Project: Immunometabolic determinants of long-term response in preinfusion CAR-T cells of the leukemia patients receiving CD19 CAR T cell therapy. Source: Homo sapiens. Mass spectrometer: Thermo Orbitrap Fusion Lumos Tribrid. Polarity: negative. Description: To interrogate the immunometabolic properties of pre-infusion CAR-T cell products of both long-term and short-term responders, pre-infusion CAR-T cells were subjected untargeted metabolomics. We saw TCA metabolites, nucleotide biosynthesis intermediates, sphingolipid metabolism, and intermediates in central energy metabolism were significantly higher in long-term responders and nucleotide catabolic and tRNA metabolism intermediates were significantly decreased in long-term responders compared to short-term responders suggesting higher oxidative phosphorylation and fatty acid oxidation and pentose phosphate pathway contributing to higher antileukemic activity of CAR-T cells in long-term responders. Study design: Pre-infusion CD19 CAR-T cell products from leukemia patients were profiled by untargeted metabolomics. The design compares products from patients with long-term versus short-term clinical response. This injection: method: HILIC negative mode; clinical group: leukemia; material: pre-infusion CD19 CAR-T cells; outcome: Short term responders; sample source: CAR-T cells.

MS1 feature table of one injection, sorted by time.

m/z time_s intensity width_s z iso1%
398.104 342 6.1e4 4 - -
172.843 342 5.7e4 5 - -
184.938 342 5.4e4 3 - -
276.978 342 5.4e4 3 - -
210.842 342 5.1e4 3 - -
236.105 342 5.1e4 26 - -
154.869 342 5.0e4 6 - -
129.994 342 5.0e4 3 - -
220.971 342 5.0e4 5 - -
202.476 342 4.8e4 4 - -
168.836 342 4.8e4 4 - -
174.840 342 4.8e4 5 - -
335.080 342 4.7e4 4 - -
166.836 342 4.1e4 5 - -
266.804 342 3.9e4 2 - -
201.352 342 3.7e4 5 - -
231.088 342 3.7e4 9 - -
122.976 342 3.6e4 5 - -
284.775 342 3.6e4 2 - -
208.845 342 3.5e4 3 - -
328.063 342 3.5e4 4 - -
202.810 342 3.4e4 6 - -
195.114 342 3.1e4 4 - -
72.020 342 2.7e4 29 - -
226.816 342 2.6e4 2 - -
286.912 343 2.6e5 6 - -
202.064 343 2.6e5 10 - -
275.036 343 2.1e5 4 - -
91.030 343 1.3e5 2 - -
191.020 343 1.1e5 6 - -
202.058 343 8.9e4 8 - -
364.889 343 6.9e4 5 - -
147.030 343 5.7e4 16 - -
258.819 343 5.2e4 6 - -
170.082 343 4.9e4 5 - -
226.021 343 4.3e4 4 - -
238.913 343 3.7e4 5 - -
224.024 343 3.6e4 3 - -
342.078 343 3.6e4 4 - -
131.992 343 3.5e4 2 - -
182.930 343 3.4e4 3 - -
245.103 343 3.2e4 9 - -
138.890 343 3.1e4 6 - -
154.881 343 3.0e4 3 - -
171.041 343 3.0e4 9 - -
123.022 343 3.0e4 46 - -
217.108 343 2.8e4 9 - -
288.909 343 1.3e5 5 - -
310.902 343 4.9e4 4 - -
282.985 343 4.6e4 10 - -
157.026 343 4.2e4 55 - -
221.155 343 3.9e4 27 - -
300.068 343 3.8e4 5 - -
328.959 343 3.2e4 14 - -
134.901 343 3.2e4 5 - -
228.160 343 2.8e4 28 - -
259.816 344 2.6e5 7 - -
128.999 344 2.1e5 8 - -
130.996 344 1.5e5 6 - -
219.845 344 1.0e5 7 - -
261.892 344 7.8e4 6 - -
256.822 344 6.0e4 7 - -
157.863 344 5.0e4 5 - -
253.827 344 4.4e4 7 - -
71.014 344 4.1e4 36 - -
261.813 344 3.1e4 6 - -
193.816 344 3.1e4 5 - -
266.924 344 3.0e4 4 - -
297.869 344 2.8e4 5 - -
132.993 344 2.7e4 7 - -
227.023 344 1.1e5 7 - -
317.059 344 5.6e4 5 - -
97.965 344 3.1e4 12 - -
250.048 344 3.0e4 12 - -
115.040 345 2.8e5 71 - -
413.086 345 5.6e4 5 - -
411.089 345 4.6e4 4 - -
507.116 345 4.3e4 4 - -
321.053 345 3.6e4 7 - -
509.113 345 3.5e4 5 - -
297.823 346 1.0e5 5 - -
319.056 346 7.1e4 6 - -
415.083 346 3.3e4 5 - -
335.797 346 3.3e4 5 - -
126.031 346 2.6e4 138 - -
72.993 346 2.9e5 55 - -
263.940 347 4.5e4 4 - -
215.014 347 4.1e4 10 - -
120.017 347 3.5e4 7 - -
265.075 347 2.9e4 6 - -
227.059 347 5.8e4 3 - -
74.025 347 5.3e4 68 - -
221.031 347 5.1e4 4 - -
212.928 347 4.3e4 5 - -
287.976 347 2.6e4 4 - -
201.687 348 3.2e4 5 - -
250.982 348 2.2e5 5 - -
252.979 348 9.4e4 6 - -
287.912 348 7.7e4 4 - -
262.990 348 6.1e4 4 - -
336.899 348 4.8e4 4 - -
242.078 348 3.8e4 9 - -
289.909 348 2.6e4 5 - -
209.934 349 1.5e5 5 1 10
235.954 349 8.9e4 4 - -
272.883 349 5.1e4 5 - -
268.901 349 4.2e4 4 - -
313.931 349 2.9e4 3 - -
278.055 349 2.8e4 8 - -
227.007 350 3.4e4 6 - -
259.816 351 1.5e5 4 - -
225.011 351 1.0e5 4 - -
143.046 351 8.1e4 8 - -
195.811 351 8.0e4 8 - -
219.845 351 5.5e4 5 - -
111.056 351 5.3e4 7 - -
246.993 351 5.1e4 6 - -
264.951 351 4.3e4 16 - -
197.808 352 1.0e5 6 - -
261.892 352 5.3e4 5 - -
160.936 352 4.9e4 9 - -
221.842 352 4.1e4 5 - -
239.906 352 3.9e4 8 - -
263.889 352 3.4e4 5 - -
256.822 352 3.2e4 4 - -
315.834 352 2.9e4 6 - -
199.806 352 5.1e4 6 - -
114.934 352 3.8e4 28 - -
258.819 352 3.2e4 4 - -
265.947 353 1.4e5 16 - -
116.010 353 1.9e5 10 - -
202.050 353 5.0e4 3 - -
201.077 353 5.0e4 28 - -
213.880 354 1.2e5 8 - -
177.903 354 5.4e4 7 - -
198.955 354 2.6e4 16 - -
152.884 354 8.2e4 14 - -
186.077 354 6.0e4 10 - -
317.064 354 4.0e4 15 - -
154.881 354 3.0e4 11 - -
154.928 354 2.9e4 22 - -
202.061 355 1.3e5 5 - -
215.877 355 4.9e4 10 - -
212.839 355 3.6e4 12 - -
243.006 355 3.5e4 28 - -
255.927 355 2.6e4 11 - -
150.887 356 8.2e4 13 - -
116.025 356 2.0e5 112 - -
268.801 356 1.5e5 11 - -
270.798 356 1.1e5 10 - -
99.926 356 6.6e4 29 - -
272.795 356 3.2e4 11 - -
117.929 357 9.1e4 37 - -
121.944 357 7.6e4 28 - -
201.685 357 5.0e4 22 - -
202.037 357 2.9e4 4 - -
119.947 357 2.4e5 27 - -
266.804 357 1.0e5 11 - -
146.983 357 1.0e5 9 - -
210.842 357 7.6e4 13 - -
208.845 357 5.5e4 13 - -
272.883 357 4.6e4 26 - -
242.897 357 4.6e4 15 - -
326.760 357 3.4e4 9 - -
89.029 357 3.3e4 8 - -
293.823 357 3.3e4 12 - -
244.893 357 3.2e4 15 - -
312.908 357 2.9e4 16 - -
118.927 357 2.7e4 16 - -
170.833 358 1.4e5 10 - -
168.836 358 8.6e4 13 - -
172.830 358 8.2e4 12 - -
184.938 358 5.4e4 21 - -
174.829 358 3.4e4 10 - -
148.980 358 3.2e4 9 - -
171.947 359 1.4e5 9 - -
243.968 359 8.6e4 7 - -
201.039 359 4.7e4 5 - -
328.757 359 2.8e4 8 - -
218.103 359 1.9e5 10 - -
295.820 359 3.7e4 11 - -
112.989 359 2.9e4 16 - -
320.019 359 2.8e4 6 - -
171.027 360 1.1e5 8 - -
148.991 360 3.2e4 8 - -
277.089 360 1.4e5 6 - -
142.041 360 6.9e4 78 - -
225.019 360 5.6e4 3 - -
227.016 360 5.2e4 3 - -
129.994 360 3.1e4 3 - -
202.064 361 3.0e5 9 - -
257.984 361 1.2e5 8 - -
87.020 361 5.5e4 10 - -
245.984 361 3.0e4 17 - -
73.029 362 2.1e5 203 - -
133.014 362 9.8e4 6 - -
203.082 362 5.8e4 5 - -
181.070 362 4.9e4 5 - -
241.091 362 3.7e4 3 - -
199.023 362 3.1e4 9 - -
